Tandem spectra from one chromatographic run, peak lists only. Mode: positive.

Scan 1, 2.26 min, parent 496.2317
185.0809 100
209.0834 27
281.1017 22
154.0595 20
186.0829 20
197.0814 20
227.0908 18
170.0582 14
153.0551 13
317.1267 12
293.1232 9
115.0358 8
133.0459 8
393.2047 8

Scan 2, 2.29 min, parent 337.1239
271.9069 100
206.0526 92
268.0718 92
335.2322 92
171.0664 85
189.0758 85
302.0226 77
318.1183 77
236.1476 73
237.0987 73
295.0630 73

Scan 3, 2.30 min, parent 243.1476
197.1284 100
129.0649 25
132.1020 25
133.0618 9
153.0873 9
107.0836 8
202.0849 8
218.0282 8
187.1030 8
193.1033 8
207.1327 8
130.9671 8
196.1153 8
209.0399 8

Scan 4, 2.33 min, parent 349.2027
185.0822 100
211.0757 42
308.1378 35
156.0386 32
213.1068 31
334.0502 31
175.0733 29
258.1044 28
295.1177 28
251.1158 27
329.2015 27
120.9745 26
153.0702 26
265.1404 26

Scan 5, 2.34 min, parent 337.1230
335.1874 100
261.0802 69
284.8328 64
125.0582 58
249.0533 58
317.1014 58
245.9786 56
193.9691 53
285.0543 53
319.1155 53

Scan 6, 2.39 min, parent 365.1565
335.0977 100
361.0655 92
243.0965 89
317.1228 85
162.0636 81
313.1135 77
120.9767 73
132.0798 73
283.2078 73
235.1049 62
349.1434 50

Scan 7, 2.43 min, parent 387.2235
207.1379 100
371.2277 27
95.0837 26
149.0977 22
163.1112 22
372.2313 20
113.0612 19
123.0779 16
135.1178 14
189.1255 14
133.1028 11
190.1313 10
169.0391 9
102.0563 9

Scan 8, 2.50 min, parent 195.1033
129.0720 100
104.0503 96
91.0447 89
137.0969 89
193.0775 86
118.0568 79
147.0428 75
101.0605 71
156.0361 71
178.0612 68
152.0487 57

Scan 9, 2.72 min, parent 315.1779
149.0592 100
279.1374 62
105.0334 27
225.0922 25
151.0409 21
211.0762 18
237.0914 15
280.1432 14
226.0862 11
136.0459 11
313.1695 10
153.0750 10
274.0648 10
115.0547 9

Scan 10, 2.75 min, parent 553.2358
337.1042 100
181.0501 14
239.0871 13
338.1078 10
503.9421 9
139.0585 8
240.0853 8
301.1660 8
377.1254 8
145.0724 8
251.1156 7
487.1908 7
537.9969 7
137.0193 7

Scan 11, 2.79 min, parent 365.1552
133.0801 100
203.0697 92
162.0685 88
105.0300 84
153.0516 84
350.9670 84
205.0820 80
205.9897 80
243.0997 80
106.0656 76
234.1232 76
262.0798 76
167.0737 56

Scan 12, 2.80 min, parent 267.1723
265.1039 100
265.1401 87
249.1136 40
232.1379 31
191.1111 30
205.1204 30
155.1433 29
219.0951 29
95.0875 27
139.0328 27
125.1005 26
115.9994 25
187.0269 25
207.0154 25

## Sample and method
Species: Homo sapiens
MS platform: maXis
Run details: material: skin swab
Data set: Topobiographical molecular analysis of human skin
